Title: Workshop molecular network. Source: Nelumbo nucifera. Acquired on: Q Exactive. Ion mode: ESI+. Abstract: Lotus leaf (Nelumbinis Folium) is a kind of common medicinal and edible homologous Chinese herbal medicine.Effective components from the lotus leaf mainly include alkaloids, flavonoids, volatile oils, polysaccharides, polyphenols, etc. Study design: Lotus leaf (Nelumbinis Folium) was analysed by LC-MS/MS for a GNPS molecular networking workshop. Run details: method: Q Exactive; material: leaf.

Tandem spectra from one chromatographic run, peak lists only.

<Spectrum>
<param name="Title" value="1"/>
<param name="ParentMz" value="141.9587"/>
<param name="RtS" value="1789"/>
<mz>56.9655 60.9871 70.0132 78.9976 79.0184 84.9602 88.0235 97.0079 101.9502 102.0133 116.9721 118.9674 120.0236</mz>
<y>0.09 0.07 0.19 0.08 0.54 0.06 0.20 0.07 0.04 0.18 0.05 0.04 1.00</y>
</Spectrum>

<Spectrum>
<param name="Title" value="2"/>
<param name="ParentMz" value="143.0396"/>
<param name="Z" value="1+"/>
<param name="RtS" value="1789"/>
<mz>56.9655 60.9871 70.0131 78.9976 79.0184 84.9601 88.0235 97.0079 101.9502 102.0133 120.0236 121.9662</mz>
<y>0.06 0.09 0.18 0.10 0.56 0.42 0.23 0.08 0.04 0.20 1.00 0.08</y>
</Spectrum>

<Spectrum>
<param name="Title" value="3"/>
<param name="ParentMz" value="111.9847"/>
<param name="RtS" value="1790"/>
<mz>55.0550 56.9655 69.0705 70.0130 70.9585 70.9810 72.9377 77.9993 79.0184 87.0045 88.0046 88.0235 89.0023 96.0097 97.0099 98.0078</mz>
<y>0.04 0.22 0.06 0.05 0.09 0.10 0.15 0.19 0.17 1.00 0.26 0.09 0.11 0.10 0.10 0.05</y>
</Spectrum>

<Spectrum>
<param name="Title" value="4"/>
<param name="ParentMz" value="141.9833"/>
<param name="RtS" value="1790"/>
<mz>56.9655 60.9871 70.0131 78.9975 79.0184 84.9601 88.0235 97.0079 102.0133 116.9721 120.0236</mz>
<y>0.09 0.06 0.19 0.08 0.63 0.07 0.25 0.07 0.19 0.05 1.00</y>
</Spectrum>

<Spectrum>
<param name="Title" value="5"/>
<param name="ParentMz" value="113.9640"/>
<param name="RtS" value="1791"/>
<mz>55.9351 56.9655 62.0245 69.0704 70.9585 70.9810 71.0297 72.0284 72.9377 80.0349 81.9963 89.0023 90.9481 91.0015 91.9999 113.9638</mz>
<y>0.06 0.10 0.07 0.07 0.05 0.06 0.78 0.09 1.00 0.15 0.04 0.08 0.13 0.20 0.11 0.11</y>
</Spectrum>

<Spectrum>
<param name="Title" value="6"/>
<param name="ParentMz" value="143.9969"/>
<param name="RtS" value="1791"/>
<mz>56.9655 60.9584 60.9871 70.0131 78.9975 79.0183 84.9601 88.0235 97.0079 102.0133 120.0236 121.9662 122.0192</mz>
<y>0.09 0.04 0.08 0.28 0.10 0.89 0.46 0.38 0.10 0.17 1.00 0.22 0.16</y>
</Spectrum>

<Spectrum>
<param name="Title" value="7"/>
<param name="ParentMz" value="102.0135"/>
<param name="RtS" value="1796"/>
<mz>56.9655 60.0451 70.0132 79.0184 88.0235</mz>
<y>1.00 0.04 0.23 0.52 0.19</y>
</Spectrum>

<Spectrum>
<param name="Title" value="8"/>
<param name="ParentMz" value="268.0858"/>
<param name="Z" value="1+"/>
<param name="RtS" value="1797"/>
<mz>219.0801 220.0839 235.1073 245.0697 249.0906 250.0941 251.0996 266.1256</mz>
<y>0.13 0.05 0.05 0.06 1.00 0.47 0.12 0.10</y>
</Spectrum>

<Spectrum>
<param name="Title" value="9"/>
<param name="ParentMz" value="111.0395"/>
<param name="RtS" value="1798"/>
<mz>56.9655 70.9584 70.9810 72.9376 77.9992 79.0184 87.0045 88.0046 88.0235 89.0023 96.0096 97.0098</mz>
<y>0.10 0.04 0.04 0.04 0.19 0.09 1.00 0.14 0.05 0.07 0.08 0.06</y>
</Spectrum>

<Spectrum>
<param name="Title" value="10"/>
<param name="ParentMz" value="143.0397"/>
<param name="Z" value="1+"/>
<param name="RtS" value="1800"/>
<mz>56.9655 60.9584 60.9871 70.0131 78.9976 79.0184 84.9601 88.0235 97.0079 101.9502 102.0133 120.0236 121.9662</mz>
<y>0.07 0.04 0.09 0.23 0.10 0.66 0.39 0.28 0.07 0.04 0.20 1.00 0.07</y>
</Spectrum>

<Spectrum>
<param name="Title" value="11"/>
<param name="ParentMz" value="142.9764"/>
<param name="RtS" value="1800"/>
<mz>56.9655 60.9871 70.0131 78.9975 79.0183 84.9601 88.0235 97.0079 101.9501 102.0133 120.0236 121.9661</mz>
<y>0.06 0.10 0.18 0.09 0.54 0.37 0.19 0.06 0.04 0.22 1.00 0.05</y>
</Spectrum>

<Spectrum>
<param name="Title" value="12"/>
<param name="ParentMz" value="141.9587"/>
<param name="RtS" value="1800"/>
<mz>56.9655 60.9871 70.0131 78.9975 79.0183 84.9601 88.0235 97.0079 101.9502 102.0133 116.9722 118.9674 120.0236</mz>
<y>0.09 0.08 0.24 0.08 0.71 0.07 0.29 0.07 0.04 0.20 0.04 0.05 1.00</y>
</Spectrum>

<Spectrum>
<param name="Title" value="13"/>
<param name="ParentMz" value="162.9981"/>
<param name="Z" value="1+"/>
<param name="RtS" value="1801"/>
<mz>82.0142 84.9601 100.0246 101.9501 107.0855 111.0235 118.0350 121.0649 121.9579 123.0402 123.9543 128.9507 130.0079 135.0439 138.0338 139.9822 146.9608 161.0956</mz>
<y>0.46 0.20 1.00 0.10 0.04 0.07 0.20 0.05 0.20 0.08 0.05 0.13 0.05 0.04 0.07 0.04 0.05 0.06</y>
</Spectrum>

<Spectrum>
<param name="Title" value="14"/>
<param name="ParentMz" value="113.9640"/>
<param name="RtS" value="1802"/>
<mz>55.9351 56.9655 62.0245 69.0704 70.9584 70.9810 71.0297 72.0285 72.9377 80.0349 81.9962 89.0023 90.9481 91.0015 91.9999 113.9638</mz>
<y>0.05 0.09 0.09 0.06 0.05 0.06 0.77 0.11 1.00 0.16 0.06 0.07 0.11 0.21 0.12 0.10</y>
</Spectrum>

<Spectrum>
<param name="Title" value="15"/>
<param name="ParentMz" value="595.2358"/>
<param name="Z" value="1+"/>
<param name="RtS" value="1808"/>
<mz>249.0905 250.0934 280.1328 281.1357</mz>
<y>0.73 0.12 1.00 0.14</y>
</Spectrum>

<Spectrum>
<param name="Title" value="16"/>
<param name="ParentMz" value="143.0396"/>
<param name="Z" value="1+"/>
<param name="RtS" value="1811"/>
<mz>56.9655 60.9871 70.0131 78.9976 79.0183 84.9601 88.0235 97.0079 102.0132 120.0236 121.9662 122.0193</mz>
<y>0.08 0.08 0.31 0.10 0.86 0.38 0.34 0.07 0.21 1.00 0.08 0.04</y>
</Spectrum>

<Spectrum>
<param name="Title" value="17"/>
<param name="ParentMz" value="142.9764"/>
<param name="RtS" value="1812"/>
<mz>56.9655 60.9871 70.0131 78.9976 79.0183 84.9601 88.0235 97.0079 102.0132 120.0236 121.9661</mz>
<y>0.09 0.07 0.27 0.09 0.84 0.34 0.33 0.09 0.18 1.00 0.05</y>
</Spectrum>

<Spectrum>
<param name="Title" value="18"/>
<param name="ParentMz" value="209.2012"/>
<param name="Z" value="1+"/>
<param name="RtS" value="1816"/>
<mz>84.9601 102.9705 113.9638 125.9862 127.9792 128.9507 143.9966 146.9608 209.2009</mz>
<y>1.00 0.07 0.04 0.31 0.07 0.20 0.12 0.05 0.18</y>
</Spectrum>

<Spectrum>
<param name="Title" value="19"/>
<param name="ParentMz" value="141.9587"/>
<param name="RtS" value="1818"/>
<mz>56.9655 60.9871 70.0131 78.9976 79.0183 84.9601 88.0235 97.0079 102.0132 120.0236</mz>
<y>0.09 0.07 0.24 0.08 0.71 0.05 0.28 0.07 0.19 1.00</y>
</Spectrum>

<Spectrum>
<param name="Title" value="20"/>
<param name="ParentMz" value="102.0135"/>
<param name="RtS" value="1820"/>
<mz>56.9655 60.0451 70.0131 79.0183 88.0235</mz>
<y>1.00 0.06 0.23 0.55 0.19</y>
</Spectrum>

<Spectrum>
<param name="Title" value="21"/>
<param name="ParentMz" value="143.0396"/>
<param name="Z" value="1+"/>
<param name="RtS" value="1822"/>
<mz>56.9655 60.9583 60.9871 70.0131 78.9975 79.0183 84.9601 88.0235 97.0079 101.9501 102.0133 120.0236 121.9661</mz>
<y>0.07 0.04 0.09 0.23 0.09 0.67 0.35 0.28 0.07 0.04 0.20 1.00 0.07</y>
</Spectrum>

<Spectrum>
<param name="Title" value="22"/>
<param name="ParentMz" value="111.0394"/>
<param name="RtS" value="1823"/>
<mz>56.9655 70.9810 77.9992 79.0184 87.0044 88.0046 88.0235 89.0023 96.0097 97.0098</mz>
<y>0.10 0.05 0.18 0.10 1.00 0.16 0.04 0.06 0.09 0.06</y>
</Spectrum>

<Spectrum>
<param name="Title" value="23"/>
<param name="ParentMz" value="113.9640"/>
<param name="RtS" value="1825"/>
<mz>55.9351 56.9655 62.0245 69.0704 70.9584 70.9810 71.0296 72.0284 72.9377 80.0348 81.9963 89.0022 90.9480 91.0015 91.9999 113.9637</mz>
<y>0.05 0.08 0.07 0.06 0.05 0.05 0.86 0.12 1.00 0.15 0.06 0.06 0.12 0.22 0.14 0.11</y>
</Spectrum>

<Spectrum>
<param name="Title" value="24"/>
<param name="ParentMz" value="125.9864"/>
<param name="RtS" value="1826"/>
<mz>60.9584 81.0148 84.0156 84.9601 90.0200 102.9705</mz>
<y>0.04 0.10 0.04 1.00 0.06 0.05</y>
</Spectrum>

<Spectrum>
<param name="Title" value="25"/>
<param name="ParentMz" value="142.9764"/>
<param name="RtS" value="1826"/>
<mz>56.9655 60.9871 70.0131 78.9975 79.0183 84.9601 88.0235 97.0079 101.9501 102.0132 120.0236</mz>
<y>0.08 0.07 0.27 0.09 0.81 0.36 0.31 0.08 0.04 0.17 1.00</y>
</Spectrum>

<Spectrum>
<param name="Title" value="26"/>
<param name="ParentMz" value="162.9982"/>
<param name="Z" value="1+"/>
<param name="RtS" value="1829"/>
<mz>82.0142 84.9601 100.0246 101.9501 111.0235 118.0350 121.0649 121.9579 123.0402 123.9545 128.9507 130.0080 138.0339 146.9613 161.0956</mz>
<y>0.47 0.14 1.00 0.08 0.05 0.20 0.04 0.19 0.07 0.05 0.13 0.05 0.07 0.04 0.05</y>
</Spectrum>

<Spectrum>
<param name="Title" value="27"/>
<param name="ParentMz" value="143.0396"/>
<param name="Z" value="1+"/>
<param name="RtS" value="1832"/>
<mz>56.9655 60.9871 70.0131 78.9976 79.0183 84.9601 88.0235 97.0079 101.9501 102.0133 120.0236 121.9661</mz>
<y>0.07 0.09 0.25 0.09 0.74 0.36 0.28 0.07 0.04 0.20 1.00 0.07</y>
</Spectrum>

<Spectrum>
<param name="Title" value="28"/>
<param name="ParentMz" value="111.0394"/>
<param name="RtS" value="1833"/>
<mz>56.9655 70.9584 70.9810 72.9377 77.9992 79.0183 87.0044 88.0045 88.0234 89.0021 96.0096 97.0098</mz>
<y>0.11 0.05 0.06 0.04 0.19 0.10 1.00 0.14 0.04 0.06 0.09 0.06</y>
</Spectrum>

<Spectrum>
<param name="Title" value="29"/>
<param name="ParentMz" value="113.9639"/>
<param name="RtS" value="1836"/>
<mz>55.9351 56.9655 62.0244 69.0704 70.9585 70.9810 71.0296 72.0284 72.9377 80.0348 81.9963 89.0021 90.9481 91.0015 91.9999 113.9638</mz>
<y>0.06 0.10 0.08 0.05 0.05 0.06 0.79 0.10 1.00 0.13 0.04 0.07 0.12 0.24 0.16 0.11</y>
</Spectrum>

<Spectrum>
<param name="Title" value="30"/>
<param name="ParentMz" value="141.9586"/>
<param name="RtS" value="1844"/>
<mz>56.9655 60.9871 70.0131 78.9975 79.0183 84.9601 88.0235 97.0079 102.0132 120.0236</mz>
<y>0.09 0.08 0.22 0.08 0.63 0.06 0.25 0.07 0.18 1.00</y>
</Spectrum>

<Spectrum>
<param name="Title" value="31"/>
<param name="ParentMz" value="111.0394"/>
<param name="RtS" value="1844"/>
<mz>56.9655 70.9584 70.9810 72.9377 77.9993 79.0184 87.0045 88.0046 88.0235 89.0023 96.0097 97.0098</mz>
<y>0.10 0.05 0.05 0.04 0.19 0.09 1.00 0.15 0.05 0.06 0.10 0.06</y>
</Spectrum>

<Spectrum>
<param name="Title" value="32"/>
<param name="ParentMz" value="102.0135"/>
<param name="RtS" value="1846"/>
<mz>56.9655 60.0451 70.0131 79.0183 88.0235</mz>
<y>1.00 0.07 0.22 0.52 0.21</y>
</Spectrum>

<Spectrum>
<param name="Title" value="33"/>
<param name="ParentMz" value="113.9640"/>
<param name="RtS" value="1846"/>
<mz>56.9655 62.0244 69.0705 70.9585 70.9810 71.0296 72.0284 72.9377 80.0348 81.9963 82.9948 89.0021 90.9481 91.0014 91.9999 113.9637</mz>
<y>0.10 0.10 0.07 0.05 0.05 1.00 0.13 0.89 0.16 0.05 0.04 0.06 0.14 0.24 0.15 0.11</y>
</Spectrum>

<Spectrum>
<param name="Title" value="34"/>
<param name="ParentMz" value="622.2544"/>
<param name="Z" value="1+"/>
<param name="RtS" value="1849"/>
<mz>249.0905 250.0931 280.1325 281.1364</mz>
<y>0.77 0.17 1.00 0.21</y>
</Spectrum>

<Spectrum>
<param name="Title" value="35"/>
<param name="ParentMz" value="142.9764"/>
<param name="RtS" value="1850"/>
<mz>56.9655 60.9871 70.0131 78.9975 79.0183 84.9601 88.0235 97.0079 102.0132 120.0236 121.9662</mz>
<y>0.07 0.07 0.20 0.10 0.64 0.34 0.25 0.08 0.16 1.00 0.05</y>
</Spectrum>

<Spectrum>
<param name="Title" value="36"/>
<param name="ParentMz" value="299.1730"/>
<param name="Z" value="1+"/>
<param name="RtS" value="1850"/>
<mz>235.1067 250.0981 251.1016 252.1045 265.1217 266.1250 267.1279 297.1672</mz>
<y>0.14 0.05 0.36 0.09 0.08 1.00 0.28 0.08</y>
</Spectrum>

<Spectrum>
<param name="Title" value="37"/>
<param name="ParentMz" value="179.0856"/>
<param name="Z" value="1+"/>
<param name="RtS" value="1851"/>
<mz>56.9655 97.9916 101.9501 111.9684 113.9638 116.0020 116.9720 128.9508 139.9882 141.9699 155.9746 157.0175 158.0166 170.9728 179.0849</mz>
<y>1.00 0.80 0.06 0.06 0.06 0.13 0.18 0.07 0.07 0.05 0.09 0.18 0.10 0.08 0.16</y>
</Spectrum>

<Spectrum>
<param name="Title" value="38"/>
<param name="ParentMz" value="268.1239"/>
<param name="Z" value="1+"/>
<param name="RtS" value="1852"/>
<mz>219.0800 220.0834 235.1070 249.0904 250.0938 251.0992 266.1252</mz>
<y>0.14 0.06 0.05 1.00 0.53 0.13 0.10</y>
</Spectrum>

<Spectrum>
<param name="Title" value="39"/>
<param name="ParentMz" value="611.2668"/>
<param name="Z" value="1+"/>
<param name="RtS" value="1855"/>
<mz>73.0290 85.0288 91.0392 97.0287 249.0904 250.0963 265.1218 266.1256 280.1328 281.1349 296.1641 297.1674 317.0648 318.0686</mz>
<y>0.07 0.05 0.04 0.05 0.34 0.09 0.51 0.08 0.36 0.07 0.45 0.08 1.00 0.20</y>
</Spectrum>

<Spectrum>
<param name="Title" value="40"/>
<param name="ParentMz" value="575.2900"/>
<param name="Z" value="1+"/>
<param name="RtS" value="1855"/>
<mz>234.1037 249.0902 250.0967 265.1218 266.1250 280.1326 281.1357 296.1641 297.1681</mz>
<y>0.06 0.42 0.21 1.00 0.17 0.37 0.08 0.56 0.12</y>
</Spectrum>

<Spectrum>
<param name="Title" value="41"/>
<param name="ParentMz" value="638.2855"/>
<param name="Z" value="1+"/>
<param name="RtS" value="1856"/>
<mz>73.0288 129.0997 151.1511 202.0828 249.0907 250.0958 265.1217 266.1249 280.1329 281.1351 296.1643 297.1660 297.1977 393.2356 600.1773 607.9036</mz>
<y>0.06 0.06 0.05 0.05 0.66 0.19 1.00 0.21 0.62 0.11 0.97 0.21 0.06 0.05 0.06 0.06</y>
</Spectrum>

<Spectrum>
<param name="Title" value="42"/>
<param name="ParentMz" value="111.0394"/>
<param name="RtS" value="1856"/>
<mz>56.9655 70.9584 70.9810 72.9376 77.9992 79.0183 87.0044 88.0045 88.0234 89.0021 96.0096 97.0098</mz>
<y>0.11 0.05 0.05 0.05 0.18 0.10 1.00 0.17 0.05 0.06 0.09 0.06</y>
</Spectrum>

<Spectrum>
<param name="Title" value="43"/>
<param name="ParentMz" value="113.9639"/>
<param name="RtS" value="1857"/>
<mz>55.9351 56.9655 62.0244 69.0705 70.9584 70.9811 71.0296 72.0284 72.9377 80.0348 81.9963 89.0022 90.9480 91.0014 91.9999 98.0074 113.9638</mz>
<y>0.06 0.10 0.08 0.06 0.05 0.05 0.87 0.12 1.00 0.15 0.05 0.07 0.16 0.24 0.18 0.04 0.11</y>
</Spectrum>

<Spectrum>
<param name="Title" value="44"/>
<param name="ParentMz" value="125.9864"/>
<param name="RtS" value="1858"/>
<mz>60.9584 81.0148 84.9601 90.0199 102.9706</mz>
<y>0.04 0.11 1.00 0.05 0.05</y>
</Spectrum>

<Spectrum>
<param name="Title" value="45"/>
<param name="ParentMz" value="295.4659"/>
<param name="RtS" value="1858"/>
<mz>234.1034 250.0982 251.1017 265.1216 266.1250</mz>
<y>0.08 0.27 0.04 1.00 0.18</y>
</Spectrum>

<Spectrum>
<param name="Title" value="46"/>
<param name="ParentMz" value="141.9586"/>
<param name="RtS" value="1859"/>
<mz>56.9655 60.9871 70.0131 78.9975 79.0183 84.9601 88.0235 97.0078 101.9501 102.0132 116.9721 120.0235</mz>
<y>0.09 0.06 0.24 0.09 0.78 0.06 0.30 0.08 0.04 0.15 0.04 1.00</y>
</Spectrum>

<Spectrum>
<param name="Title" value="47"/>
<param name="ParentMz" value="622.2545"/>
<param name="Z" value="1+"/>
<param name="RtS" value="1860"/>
<mz>249.0904 250.0939 280.1326 281.1360</mz>
<y>0.80 0.15 1.00 0.19</y>
</Spectrum>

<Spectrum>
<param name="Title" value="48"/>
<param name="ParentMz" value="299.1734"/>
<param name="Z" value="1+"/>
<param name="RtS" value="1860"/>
<mz>235.1066 250.0981 251.1015 252.1044 265.1216 266.1249 267.1278 297.1671</mz>
<y>0.13 0.05 0.37 0.09 0.07 1.00 0.28 0.07</y>
</Spectrum>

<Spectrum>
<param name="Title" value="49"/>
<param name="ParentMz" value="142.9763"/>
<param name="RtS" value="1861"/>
<mz>56.9655 60.9871 70.0131 78.9975 79.0183 84.9601 88.0235 97.0078 101.9501 102.0132 120.0236</mz>
<y>0.06 0.04 0.18 0.08 0.50 0.34 0.15 0.11 0.04 0.13 1.00</y>
</Spectrum>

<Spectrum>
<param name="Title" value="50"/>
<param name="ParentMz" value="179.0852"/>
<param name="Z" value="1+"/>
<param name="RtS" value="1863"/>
<mz>56.9655 97.9916 101.9501 111.9685 113.9637 116.0020 116.9720 128.9508 139.9883 141.9702 155.9746 157.0175 158.0166 170.9727 179.0852</mz>
<y>1.00 0.75 0.08 0.05 0.07 0.13 0.18 0.07 0.08 0.07 0.09 0.19 0.10 0.09 0.76</y>
</Spectrum>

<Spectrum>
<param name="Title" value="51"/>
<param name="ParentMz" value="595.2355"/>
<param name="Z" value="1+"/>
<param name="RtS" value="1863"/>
<mz>249.0903 250.0937 280.1325 281.1358</mz>
<y>0.77 0.12 1.00 0.17</y>
</Spectrum>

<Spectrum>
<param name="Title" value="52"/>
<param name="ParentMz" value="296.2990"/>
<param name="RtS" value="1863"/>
<mz>234.1032 250.0982 251.1015 265.1216 266.1251</mz>
<y>0.08 0.28 0.06 1.00 0.22</y>
</Spectrum>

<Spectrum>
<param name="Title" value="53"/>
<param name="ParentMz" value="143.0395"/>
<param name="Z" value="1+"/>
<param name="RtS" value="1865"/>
<mz>56.9655 60.9871 70.0131 78.9975 79.0183 84.9601 88.0235 97.0078 101.9501 102.0132 120.0235 121.9661</mz>
<y>0.07 0.06 0.18 0.09 0.63 0.36 0.23 0.11 0.05 0.15 1.00 0.06</y>
</Spectrum>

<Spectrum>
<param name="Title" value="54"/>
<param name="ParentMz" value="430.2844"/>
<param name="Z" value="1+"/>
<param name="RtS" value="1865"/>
<mz>89.0601 98.9845 212.1177 213.1218 216.1226 219.1740 220.1771 430.2847</mz>
<y>0.09 0.11 0.64 0.11 0.09 1.00 0.16 0.06</y>
</Spectrum>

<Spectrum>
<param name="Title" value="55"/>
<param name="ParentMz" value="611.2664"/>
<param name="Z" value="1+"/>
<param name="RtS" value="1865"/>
<mz>249.0903 250.0955 265.1216 266.1253 280.1326 281.1356 296.1639 297.1675 317.0648</mz>
<y>0.72 0.19 1.00 0.18 0.71 0.13 0.93 0.18 0.12</y>
</Spectrum>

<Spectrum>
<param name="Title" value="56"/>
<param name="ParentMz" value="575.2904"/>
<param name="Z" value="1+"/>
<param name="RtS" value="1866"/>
<mz>234.1032 249.0904 250.0974 265.1216 266.1250 280.1320 281.1359 296.1639 297.1683</mz>
<y>0.04 0.47 0.20 1.00 0.23 0.33 0.06 0.54 0.12</y>
</Spectrum>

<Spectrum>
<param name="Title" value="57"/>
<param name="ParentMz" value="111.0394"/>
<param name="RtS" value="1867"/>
<mz>56.9655 70.9584 70.9809 77.9992 79.0183 87.0044 88.0045 88.0235 89.0022 96.0096 97.0098</mz>
<y>0.11 0.05 0.04 0.17 0.08 1.00 0.16 0.05 0.08 0.08 0.06</y>
</Spectrum>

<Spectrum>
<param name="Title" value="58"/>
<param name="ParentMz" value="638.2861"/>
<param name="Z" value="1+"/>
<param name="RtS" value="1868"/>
<mz>89.0599 127.1175 234.1041 249.0908 250.0953 265.1216 266.1243 280.1326 281.1366 296.1639 297.1681</mz>
<y>0.06 0.04 0.04 0.62 0.18 1.00 0.16 0.65 0.12 0.99 0.13</y>
</Spectrum>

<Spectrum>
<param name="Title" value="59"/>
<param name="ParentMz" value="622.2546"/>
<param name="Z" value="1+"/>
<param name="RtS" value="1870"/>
<mz>249.0904 250.0939 280.1326 281.1359</mz>
<y>0.76 0.14 1.00 0.19</y>
</Spectrum>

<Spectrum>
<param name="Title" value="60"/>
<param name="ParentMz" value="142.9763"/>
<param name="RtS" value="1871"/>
<mz>56.9655 60.9871 70.0131 78.9975 79.0183 84.9601 88.0235 97.0079 102.0133 120.0236</mz>
<y>0.06 0.06 0.18 0.09 0.56 0.33 0.22 0.10 0.15 1.00</y>
</Spectrum>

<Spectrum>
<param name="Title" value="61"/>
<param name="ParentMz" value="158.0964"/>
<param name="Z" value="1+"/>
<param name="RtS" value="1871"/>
<mz>55.9351 56.9655 72.9377 74.9382 84.9601 97.0079 97.9916 106.9921 113.9638 115.9641 117.9596 120.0237 125.0025 128.9507 133.9746 134.0392 135.9452 158.0962</mz>
<y>0.11 0.41 0.13 0.14 0.27 0.14 0.16 0.42 0.21 0.56 0.30 0.08 0.43 0.18 0.10 0.12 0.08 1.00</y>
</Spectrum>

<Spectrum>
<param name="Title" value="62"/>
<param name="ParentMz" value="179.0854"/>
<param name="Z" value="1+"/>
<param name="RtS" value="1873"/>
<mz>56.9655 97.9916 101.9501 111.9686 113.9638 116.0019 116.9720 121.1012 128.9507 139.9882 155.9744 157.0176 158.0165 170.9726 177.1631 179.0847</mz>
<y>1.00 0.76 0.05 0.04 0.04 0.11 0.16 0.05 0.07 0.07 0.07 0.12 0.06 0.05 0.04 0.25</y>
</Spectrum>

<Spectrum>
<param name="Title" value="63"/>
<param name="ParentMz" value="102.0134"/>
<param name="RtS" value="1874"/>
<mz>56.9655 60.0451 70.0131 79.0183 88.0235</mz>
<y>1.00 0.06 0.21 0.53 0.18</y>
</Spectrum>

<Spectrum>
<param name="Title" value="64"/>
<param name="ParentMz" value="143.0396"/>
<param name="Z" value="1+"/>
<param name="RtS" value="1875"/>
<mz>56.9655 60.9871 70.0131 78.9975 79.0183 84.9601 88.0235 97.0079 102.0133 120.0236 121.9662</mz>
<y>0.08 0.09 0.28 0.10 0.78 0.32 0.30 0.08 0.20 1.00 0.06</y>
</Spectrum>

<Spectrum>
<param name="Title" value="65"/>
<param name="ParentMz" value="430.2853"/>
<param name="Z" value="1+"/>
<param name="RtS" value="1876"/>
<mz>89.0601 98.9845 133.0854 212.1178 213.1210 216.1225 219.1740 220.1776</mz>
<y>0.08 0.08 0.04 0.71 0.09 0.10 1.00 0.13</y>
</Spectrum>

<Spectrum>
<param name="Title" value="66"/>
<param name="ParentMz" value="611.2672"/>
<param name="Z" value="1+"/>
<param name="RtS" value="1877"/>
<mz>86.0967 89.0597 91.0576 249.0905 250.0969 265.1218 266.1250 280.1324 281.1365 296.1641 297.1681 317.0654</mz>
<y>0.04 0.04 0.07 0.68 0.20 1.00 0.18 0.69 0.14 0.88 0.18 0.17</y>
</Spectrum>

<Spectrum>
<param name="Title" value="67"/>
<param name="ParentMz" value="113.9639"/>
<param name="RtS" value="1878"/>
<mz>55.9351 56.9655 62.0244 69.0705 70.9585 71.0296 72.0284 72.9377 80.0348 81.9964 82.9947 89.0022 90.9481 91.0015 91.9999 113.9639</mz>
<y>0.04 0.08 0.07 0.07 0.05 0.84 0.11 1.00 0.14 0.06 0.04 0.07 0.14 0.23 0.17 0.12</y>
</Spectrum>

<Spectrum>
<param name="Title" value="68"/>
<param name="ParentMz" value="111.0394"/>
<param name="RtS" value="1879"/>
<mz>56.9655 70.9584 72.9376 77.9992 79.0184 87.0044 88.0046 88.0235 89.0023 96.0096 97.0098 109.0649</mz>
<y>0.10 0.05 0.04 0.19 0.09 1.00 0.16 0.05 0.07 0.09 0.06 0.04</y>
</Spectrum>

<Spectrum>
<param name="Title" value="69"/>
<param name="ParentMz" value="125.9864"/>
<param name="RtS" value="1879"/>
<mz>56.9655 60.9583 81.0148 84.9601 90.0199 102.9705</mz>
<y>0.04 0.05 0.12 1.00 0.05 0.05</y>
</Spectrum>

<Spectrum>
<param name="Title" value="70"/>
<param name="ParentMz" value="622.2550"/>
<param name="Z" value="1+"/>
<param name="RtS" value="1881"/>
<mz>249.0904 250.0936 280.1327 281.1364</mz>
<y>0.80 0.14 1.00 0.17</y>
</Spectrum>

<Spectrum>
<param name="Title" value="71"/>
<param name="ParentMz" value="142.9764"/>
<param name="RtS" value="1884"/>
<mz>56.9655 60.9871 70.0131 78.9975 79.0183 84.9601 88.0235 97.0078 102.0132 120.0236 121.9661</mz>
<y>0.07 0.07 0.19 0.09 0.62 0.31 0.24 0.09 0.16 1.00 0.04</y>
</Spectrum>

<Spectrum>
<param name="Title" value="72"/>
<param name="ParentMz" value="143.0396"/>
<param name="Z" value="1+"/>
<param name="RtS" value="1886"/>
<mz>56.9655 60.9871 70.0131 78.9976 79.0183 84.9601 88.0235 97.0079 102.0132 120.0236 121.9663</mz>
<y>0.09 0.08 0.30 0.10 0.93 0.31 0.34 0.07 0.22 1.00 0.06</y>
</Spectrum>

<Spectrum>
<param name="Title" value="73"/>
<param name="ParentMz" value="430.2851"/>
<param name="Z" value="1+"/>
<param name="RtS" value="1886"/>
<mz>89.0600 98.9844 212.1178 213.1210 216.1228 219.1740 220.1780</mz>
<y>0.06 0.06 0.71 0.10 0.12 1.00 0.15</y>
</Spectrum>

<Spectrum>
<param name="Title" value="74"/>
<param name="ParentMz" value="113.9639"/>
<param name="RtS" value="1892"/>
<mz>55.9351 56.9655 62.0244 69.0705 70.9584 71.0296 72.0284 72.9377 79.0548 80.0348 81.9963 82.9945 89.0021 90.9480 91.0014 91.9999 113.9638</mz>
<y>0.05 0.07 0.10 0.06 0.05 1.00 0.13 0.86 0.05 0.16 0.07 0.05 0.06 0.13 0.27 0.18 0.11</y>
</Spectrum>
